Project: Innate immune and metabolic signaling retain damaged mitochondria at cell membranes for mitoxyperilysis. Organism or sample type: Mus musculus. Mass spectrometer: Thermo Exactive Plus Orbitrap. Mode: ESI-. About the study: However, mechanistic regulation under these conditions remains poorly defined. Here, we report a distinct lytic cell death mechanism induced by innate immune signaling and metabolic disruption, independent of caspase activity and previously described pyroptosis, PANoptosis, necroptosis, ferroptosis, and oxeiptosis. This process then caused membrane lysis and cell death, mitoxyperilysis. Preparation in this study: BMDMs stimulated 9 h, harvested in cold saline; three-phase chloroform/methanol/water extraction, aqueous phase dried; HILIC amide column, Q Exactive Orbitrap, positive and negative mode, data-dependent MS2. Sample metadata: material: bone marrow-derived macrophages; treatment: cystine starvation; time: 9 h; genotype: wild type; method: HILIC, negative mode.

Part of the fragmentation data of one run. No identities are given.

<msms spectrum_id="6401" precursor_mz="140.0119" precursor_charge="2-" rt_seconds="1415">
<peak_mz>59.0133 78.9588 140.0119</peak_mz>
<height>111 9999 798</height>
</msms>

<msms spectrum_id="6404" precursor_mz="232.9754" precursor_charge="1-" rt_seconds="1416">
<peak_mz>59.0133 144.9959 188.9857</peak_mz>
<height>9999 155 605</height>
</msms>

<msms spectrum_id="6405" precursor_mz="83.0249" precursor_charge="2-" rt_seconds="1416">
<peak_mz>55.1590 56.6702 57.0330 59.4736 62.9408 65.0141 65.9980 66.3126 68.0012 69.2211 83.0249 90.6482 99.5437</peak_mz>
<height>84 94 106 94 104 1206 191 117 806 89 9999 113 136</height>
</msms>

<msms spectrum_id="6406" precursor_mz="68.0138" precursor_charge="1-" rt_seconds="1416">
<peak_mz>50.0030 65.9980 68.0138</peak_mz>
<height>5102 253 9999</height>
</msms>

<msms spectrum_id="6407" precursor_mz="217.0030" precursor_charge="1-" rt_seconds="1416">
<peak_mz>59.0133 174.9927 217.0033</peak_mz>
<height>9999 4594 920</height>
</msms>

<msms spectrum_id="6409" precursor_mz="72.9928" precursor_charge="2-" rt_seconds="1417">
<peak_mz>51.5335 54.4998 54.6786 55.5860 59.8619 60.2520 61.2652 61.6826 62.2856 68.7497 68.7543 68.9476 72.9927 84.8652</peak_mz>
<height>143 153 148 198 168 177 150 153 147 160 161 195 9999 198</height>
</msms>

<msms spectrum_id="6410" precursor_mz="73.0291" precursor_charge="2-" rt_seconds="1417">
<peak_mz>51.8722 57.7069 73.0292 78.8453 79.5385 83.5468 83.5787 83.6803 85.9586 89.1714</peak_mz>
<height>96 102 9999 98 106 109 102 110 100 94</height>
</msms>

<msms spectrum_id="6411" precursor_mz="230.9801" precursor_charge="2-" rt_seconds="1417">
<peak_mz>59.0133 91.6328 132.8678 186.9905</peak_mz>
<height>9999 283 109 434</height>
</msms>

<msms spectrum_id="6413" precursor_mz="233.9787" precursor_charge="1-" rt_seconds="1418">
<peak_mz>59.0133 60.0166 189.9888</peak_mz>
<height>9999 3115 574</height>
</msms>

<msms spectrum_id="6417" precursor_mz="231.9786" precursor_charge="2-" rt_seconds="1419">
<peak_mz>59.0133 143.9992 187.9888</peak_mz>
<height>9999 120 873</height>
</msms>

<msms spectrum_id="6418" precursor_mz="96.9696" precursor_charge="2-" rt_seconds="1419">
<peak_mz>78.9588 96.9696</peak_mz>
<height>9999 2240</height>
</msms>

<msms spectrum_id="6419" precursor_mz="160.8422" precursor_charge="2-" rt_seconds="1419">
<peak_mz>73.0292 116.9490 145.8907 160.8422</peak_mz>
<height>59 60 191 9999</height>
</msms>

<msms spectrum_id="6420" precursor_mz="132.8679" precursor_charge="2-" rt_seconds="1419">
<peak_mz>59.0134 71.0135 72.9927 115.0038 132.8680</peak_mz>
<height>55 395 82 1111 9999</height>
</msms>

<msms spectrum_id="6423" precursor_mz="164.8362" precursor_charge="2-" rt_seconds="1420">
<peak_mz>55.3936 56.0481 65.9979 73.9251 74.0213 89.6294 93.0346 103.9679 114.7381 118.0143 118.8991 120.9147 123.0562 130.9851 164.8362 171.8179</peak_mz>
<height>85 87 85 92 91 95 137 92 97 126 118 107 145 93 9999 108</height>
</msms>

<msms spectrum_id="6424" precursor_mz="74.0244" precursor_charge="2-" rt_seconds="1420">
<peak_mz>50.1014 54.1395 57.9929 58.0054 63.6901 67.1826 74.0244 77.1838</peak_mz>
<height>186 235 5449 1218 265 233 9999 215</height>
</msms>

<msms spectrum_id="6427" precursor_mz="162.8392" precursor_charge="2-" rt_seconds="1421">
<peak_mz>119.0503 162.8393</peak_mz>
<height>86 9999</height>
</msms>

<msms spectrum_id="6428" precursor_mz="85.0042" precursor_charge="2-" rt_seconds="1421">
<peak_mz>51.8041 57.3000 57.9929 60.2362 63.1631 69.5884 71.4763 75.9790 85.0042 90.8550 91.5113</peak_mz>
<height>64 79 922 65 88 86 90 100 9999 88 81</height>
</msms>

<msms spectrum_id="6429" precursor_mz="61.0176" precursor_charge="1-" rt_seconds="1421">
<peak_mz>60.9881 60.9926 61.0176</peak_mz>
<height>331 118 9999</height>
</msms>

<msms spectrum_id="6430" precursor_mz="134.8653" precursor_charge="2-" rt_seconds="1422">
<peak_mz>91.0550 134.8654</peak_mz>
<height>126 9999</height>
</msms>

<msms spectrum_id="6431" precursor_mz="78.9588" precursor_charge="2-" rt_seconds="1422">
<peak_mz>78.9588</peak_mz>
<height>9999</height>
</msms>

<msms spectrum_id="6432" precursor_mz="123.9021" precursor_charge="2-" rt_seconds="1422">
<peak_mz>91.4718 94.0298 123.9021 142.1480</peak_mz>
<height>51 77 9999 51</height>
</msms>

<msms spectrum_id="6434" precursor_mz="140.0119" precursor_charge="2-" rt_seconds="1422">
<peak_mz>59.0133 78.9588 140.0120</peak_mz>
<height>110 9999 889</height>
</msms>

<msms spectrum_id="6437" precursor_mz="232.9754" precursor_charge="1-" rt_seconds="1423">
<peak_mz>59.0133 144.9958 188.9857</peak_mz>
<height>9999 162 622</height>
</msms>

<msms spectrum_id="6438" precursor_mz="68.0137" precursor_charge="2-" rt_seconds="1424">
<peak_mz>50.0030 65.9981 68.0137</peak_mz>
<height>5312 199 9999</height>
</msms>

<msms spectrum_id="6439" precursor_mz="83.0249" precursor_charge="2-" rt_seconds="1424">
<peak_mz>51.8212 65.0140 65.9980 67.6013 68.0012 75.0453 75.1573 78.8578 79.2503 83.0249 88.0276 90.6411</peak_mz>
<height>101 898 141 104 492 98 95 111 115 9999 122 123</height>
</msms>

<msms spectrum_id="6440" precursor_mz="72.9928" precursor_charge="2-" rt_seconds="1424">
<peak_mz>53.7994 54.8615 55.5992 57.5953 64.4405 72.9928 74.9200 82.1014 83.0985 85.9225</peak_mz>
<height>149 152 161 153 162 9999 154 159 189 178</height>
</msms>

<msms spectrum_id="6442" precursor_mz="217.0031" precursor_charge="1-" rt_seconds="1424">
<peak_mz>59.0133 174.9926 217.0038</peak_mz>
<height>9999 3896 875</height>
</msms>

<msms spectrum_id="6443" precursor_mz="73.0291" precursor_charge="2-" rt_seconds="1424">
<peak_mz>50.5923 51.2218 56.0692 73.0291 83.3200</peak_mz>
<height>90 102 100 9999 115</height>
</msms>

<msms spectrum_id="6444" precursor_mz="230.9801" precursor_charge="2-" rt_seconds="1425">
<peak_mz>59.0133 91.6315 91.6340 143.0005 186.9906</peak_mz>
<height>9999 115 132 105 696</height>
</msms>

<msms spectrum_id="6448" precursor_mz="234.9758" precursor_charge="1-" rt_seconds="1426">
<peak_mz>59.0133 87.9827 131.9728 175.9626</peak_mz>
<height>9999 166 902 765</height>
</msms>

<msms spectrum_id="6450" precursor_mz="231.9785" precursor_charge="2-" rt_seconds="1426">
<peak_mz>59.0133 143.9988 187.9886</peak_mz>
<height>9999 112 849</height>
</msms>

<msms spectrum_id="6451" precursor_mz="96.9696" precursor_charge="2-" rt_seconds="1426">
<peak_mz>78.9588 96.9696</peak_mz>
<height>9999 2252</height>
</msms>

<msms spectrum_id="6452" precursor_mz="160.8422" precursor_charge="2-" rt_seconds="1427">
<peak_mz>116.9492 145.8908 160.8422</peak_mz>
<height>58 157 9999</height>
</msms>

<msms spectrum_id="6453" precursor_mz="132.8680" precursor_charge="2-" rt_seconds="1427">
<peak_mz>59.0132 71.0134 72.9927 75.0084 88.9540 115.0037 115.9209 132.8680</peak_mz>
<height>84 731 92 58 149 1584 51 9999</height>
</msms>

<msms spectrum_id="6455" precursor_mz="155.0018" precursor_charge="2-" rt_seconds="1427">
<peak_mz>51.1823 57.0172 58.8437 74.0243 78.9588 79.2382 79.8075 85.7118 88.4837 90.3827 91.6324 96.9696 101.1305 139.8922 171.9084</peak_mz>
<height>3364 3498 3151 5039 7450 3569 3464 3938 3742 3782 9999 9272 4684 7194 4832</height>
</msms>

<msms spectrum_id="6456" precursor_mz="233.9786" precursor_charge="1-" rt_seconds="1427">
<peak_mz>59.0133 60.0167 188.9855 189.9883</peak_mz>
<height>9999 2832 123 316</height>
</msms>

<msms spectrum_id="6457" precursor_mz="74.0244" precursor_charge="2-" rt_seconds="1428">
<peak_mz>50.5072 51.4284 55.7541 57.9929 58.0054 59.2335 63.1383 70.7683 74.0244 78.3762 79.0899 85.2275 88.6874 88.8607</peak_mz>
<height>226 214 232 5727 1048 232 227 213 9999 236 230 280 251 233</height>
</msms>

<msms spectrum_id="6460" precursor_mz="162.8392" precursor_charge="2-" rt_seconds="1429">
<peak_mz>119.0502 147.8929 162.8393</peak_mz>
<height>156 69 9999</height>
</msms>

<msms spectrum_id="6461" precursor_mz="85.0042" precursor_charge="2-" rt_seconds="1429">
<peak_mz>57.9929 58.2669 63.3160 66.2726 72.2167 85.0042 94.3881 102.0659</peak_mz>
<height>996 74 74 71 77 9999 91 80</height>
</msms>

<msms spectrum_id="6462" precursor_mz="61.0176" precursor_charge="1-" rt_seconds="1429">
<peak_mz>60.9881 60.9926 61.0176</peak_mz>
<height>445 212 9999</height>
</msms>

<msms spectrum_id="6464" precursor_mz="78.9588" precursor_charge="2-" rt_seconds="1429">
<peak_mz>78.9588</peak_mz>
<height>9999</height>
</msms>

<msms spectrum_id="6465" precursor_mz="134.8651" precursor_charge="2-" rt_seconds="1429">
<peak_mz>75.0083 91.0552 134.8655</peak_mz>
<height>80 94 9999</height>
</msms>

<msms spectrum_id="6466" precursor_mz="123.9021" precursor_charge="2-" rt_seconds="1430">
<peak_mz>55.1809 58.9109 59.5616 60.2119 62.2399 62.2416 73.8227 77.5313 91.3867 91.6332 94.0301 105.0949 120.3830 123.9021</peak_mz>
<height>60 57 55 56 57 52 63 65 62 115 63 59 64 9999</height>
</msms>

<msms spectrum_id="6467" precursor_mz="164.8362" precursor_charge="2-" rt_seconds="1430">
<peak_mz>50.8164 51.8101 52.0350 52.4270 63.7228 66.9498 75.6688 75.7870 83.8209 93.0345 112.5479 118.8990 119.3006 119.9417 133.4490 137.0246 148.2276 164.8362</peak_mz>
<height>77 60 64 79 74 71 69 69 68 125 85 110 92 82 89 88 83 9999</height>
</msms>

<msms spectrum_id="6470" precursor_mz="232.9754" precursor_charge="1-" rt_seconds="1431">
<peak_mz>59.0133 144.9957 188.9857</peak_mz>
<height>9999 126 644</height>
</msms>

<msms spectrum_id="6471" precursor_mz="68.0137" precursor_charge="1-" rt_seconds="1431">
<peak_mz>50.0030 65.9981 68.0137</peak_mz>
<height>5566 238 9999</height>
</msms>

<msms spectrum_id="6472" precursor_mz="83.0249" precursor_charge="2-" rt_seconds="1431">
<peak_mz>50.2058 53.0339 53.1456 57.9417 61.1194 65.0140 65.9980 68.0011 70.7960 74.8070 81.4046 83.0248 93.5794 97.9984</peak_mz>
<height>134 115 123 120 134 1032 315 352 136 162 131 9999 121 146</height>
</msms>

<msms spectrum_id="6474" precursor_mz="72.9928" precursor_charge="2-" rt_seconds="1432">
<peak_mz>60.7432 61.3121 62.4022 72.9928 75.3543 76.3529 79.2659 83.1589</peak_mz>
<height>119 114 115 9999 125 149 120 128</height>
</msms>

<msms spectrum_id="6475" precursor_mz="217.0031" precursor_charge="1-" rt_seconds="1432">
<peak_mz>59.0133 174.9926 217.0032</peak_mz>
<height>9999 4323 1000</height>
</msms>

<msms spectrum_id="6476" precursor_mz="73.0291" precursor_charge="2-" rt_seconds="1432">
<peak_mz>56.9603 57.3131 62.1040 62.8881 63.2105 69.0118 70.8836 71.4526 73.0291 75.5672 77.1127</peak_mz>
<height>85 86 102 105 91 96 92 104 9999 97 100</height>
</msms>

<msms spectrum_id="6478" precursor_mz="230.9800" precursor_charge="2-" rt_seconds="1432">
<peak_mz>59.0133 91.6332 186.9902</peak_mz>
<height>9999 165 835</height>
</msms>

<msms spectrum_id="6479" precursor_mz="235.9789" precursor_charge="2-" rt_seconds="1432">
<peak_mz>59.0133 60.0167 131.9727 132.9761 176.9662 191.9843</peak_mz>
<height>9999 2658 178 329 145 138</height>
</msms>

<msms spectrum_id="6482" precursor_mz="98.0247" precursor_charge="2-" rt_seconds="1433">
<peak_mz>51.5206 52.0187 69.8253 71.0133 72.2044 80.0139 91.6321 91.6344 98.0248 104.2006 105.6854 115.4285 118.7316</peak_mz>
<height>51 50 60 85 52 105 86 100 9999 59 55 55 66</height>
</msms>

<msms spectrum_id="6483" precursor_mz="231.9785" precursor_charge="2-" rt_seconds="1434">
<peak_mz>59.0133 143.9992 187.9888</peak_mz>
<height>9999 157 884</height>
</msms>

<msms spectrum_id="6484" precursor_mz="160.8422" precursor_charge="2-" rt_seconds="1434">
<peak_mz>116.9492 145.8907 160.8423</peak_mz>
<height>60 168 9999</height>
</msms>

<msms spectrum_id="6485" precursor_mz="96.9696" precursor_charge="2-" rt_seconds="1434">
<peak_mz>78.9588 96.9696</peak_mz>
<height>9999 2279</height>
</msms>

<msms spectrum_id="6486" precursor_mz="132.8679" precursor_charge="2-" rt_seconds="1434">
<peak_mz>59.0132 71.0134 72.9927 88.9542 89.0242 99.8831 115.0037 132.8680</peak_mz>
<height>115 826 241 69 111 58 2049 9999</height>
</msms>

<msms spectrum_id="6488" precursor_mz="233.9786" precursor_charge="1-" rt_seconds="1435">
<peak_mz>59.0133 60.0166 189.9883</peak_mz>
<height>9999 2842 392</height>
</msms>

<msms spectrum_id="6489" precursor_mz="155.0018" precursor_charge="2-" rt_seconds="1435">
<peak_mz>59.5469 66.8816 66.9289 72.9927 78.9586 81.9900 84.4036 89.3265 96.9697 109.4342 111.4330 113.0607 116.3492 121.2496 129.2663 169.8769</peak_mz>
<height>3132 3389 4344 4274 4603 3843 3099 3316 9999 3493 3765 5860 3977 4468 3847 4506</height>
</msms>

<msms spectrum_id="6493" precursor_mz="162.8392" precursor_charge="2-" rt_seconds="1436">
<peak_mz>119.0503 162.8393</peak_mz>
<height>127 9999</height>
</msms>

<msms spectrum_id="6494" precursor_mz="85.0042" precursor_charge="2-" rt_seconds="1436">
<peak_mz>57.7709 57.9929 60.0050 63.1214 68.0772 69.2885 74.2628 80.0159 80.4285 85.0042</peak_mz>
<height>75 709 68 69 75 81 76 75 76 9999</height>
</msms>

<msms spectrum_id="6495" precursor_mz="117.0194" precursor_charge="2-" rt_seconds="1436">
<peak_mz>59.0133 71.0498 73.0291 99.0088 99.9257 117.0194</peak_mz>
<height>469 105 9999 1134 119 2524</height>
</msms>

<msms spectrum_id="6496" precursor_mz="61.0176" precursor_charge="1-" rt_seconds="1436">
<peak_mz>60.9881 60.9925 61.0176</peak_mz>
<height>558 194 9999</height>
</msms>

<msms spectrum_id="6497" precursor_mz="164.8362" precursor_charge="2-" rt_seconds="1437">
<peak_mz>61.9350 70.2363 89.4279 91.6330 94.8988 99.5035 99.9692 106.7255 107.0106 110.7438 118.8992 121.0296 139.5704 164.8362 176.8754 179.3107 182.8403 184.9127</peak_mz>
<height>74 65 71 75 84 74 76 79 92 74 106 94 77 9999 84 89 81 79</height>
</msms>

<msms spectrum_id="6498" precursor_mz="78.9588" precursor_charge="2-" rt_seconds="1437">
<peak_mz>63.9619 78.9588</peak_mz>
<height>90 9999</height>
</msms>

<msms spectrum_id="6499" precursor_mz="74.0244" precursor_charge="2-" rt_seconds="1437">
<peak_mz>50.0880 52.6987 57.9929 58.0054 60.6553 61.0674 74.0244 87.3501 91.4519 93.2646</peak_mz>
<height>239 266 4782 1493 311 256 9999 270 264 301</height>
</msms>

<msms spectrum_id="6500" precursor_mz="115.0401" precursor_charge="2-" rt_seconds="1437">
<peak_mz>53.2725 59.0133 63.6899 66.3629 70.6326 71.0135 71.0498 72.1997 73.0404 75.9267 76.0883 81.9190 88.2296 97.0295 107.2657 108.6223 110.3138 115.0401</peak_mz>
<height>200 1649 208 215 213 373 9999 210 1806 218 229 220 248 1354 215 232 239 6064</height>
</msms>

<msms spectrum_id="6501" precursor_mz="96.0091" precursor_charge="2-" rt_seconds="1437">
<peak_mz>50.0029 50.1032 50.8778 52.0185 52.7458 58.8728 68.0138 70.8619 73.1402 77.9693 78.3924 80.8045 92.0431 92.9740 96.0091 98.5903 100.6358 104.2864</peak_mz>
<height>868 375 443 2512 410 406 5629 405 397 2378 571 513 538 446 9999 468 416 471</height>
</msms>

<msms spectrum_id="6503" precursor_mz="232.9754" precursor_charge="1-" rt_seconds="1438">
<peak_mz>59.0133 144.9958 188.9857</peak_mz>
<height>9999 157 677</height>
</msms>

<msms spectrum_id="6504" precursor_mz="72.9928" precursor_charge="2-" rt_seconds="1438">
<peak_mz>50.4572 51.6417 54.6806 56.2915 59.6266 66.8159 72.9927 74.8944 74.9049 77.8616 84.6277</peak_mz>
<height>124 113 100 104 115 110 9999 127 117 109 128</height>
</msms>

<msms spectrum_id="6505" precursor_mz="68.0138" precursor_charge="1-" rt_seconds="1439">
<peak_mz>50.0030 65.9981 68.0137</peak_mz>
<height>5253 314 9999</height>
</msms>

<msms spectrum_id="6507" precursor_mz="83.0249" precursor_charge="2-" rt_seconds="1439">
<peak_mz>62.9685 64.5543 65.0139 65.9981 68.0011 76.4045 77.4511 83.0248 93.9448 95.4932</peak_mz>
<height>164 155 1178 150 422 145 178 9999 158 152</height>
</msms>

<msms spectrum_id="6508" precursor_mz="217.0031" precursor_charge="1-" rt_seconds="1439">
<peak_mz>59.0133 78.9587 174.9926 217.0033</peak_mz>
<height>9999 116 4599 965</height>
</msms>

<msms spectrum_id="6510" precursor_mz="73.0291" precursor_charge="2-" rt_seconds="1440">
<peak_mz>50.5646 58.3668 61.3992 71.1342 73.0291 77.1448</peak_mz>
<height>93 122 107 101 9999 124</height>
</msms>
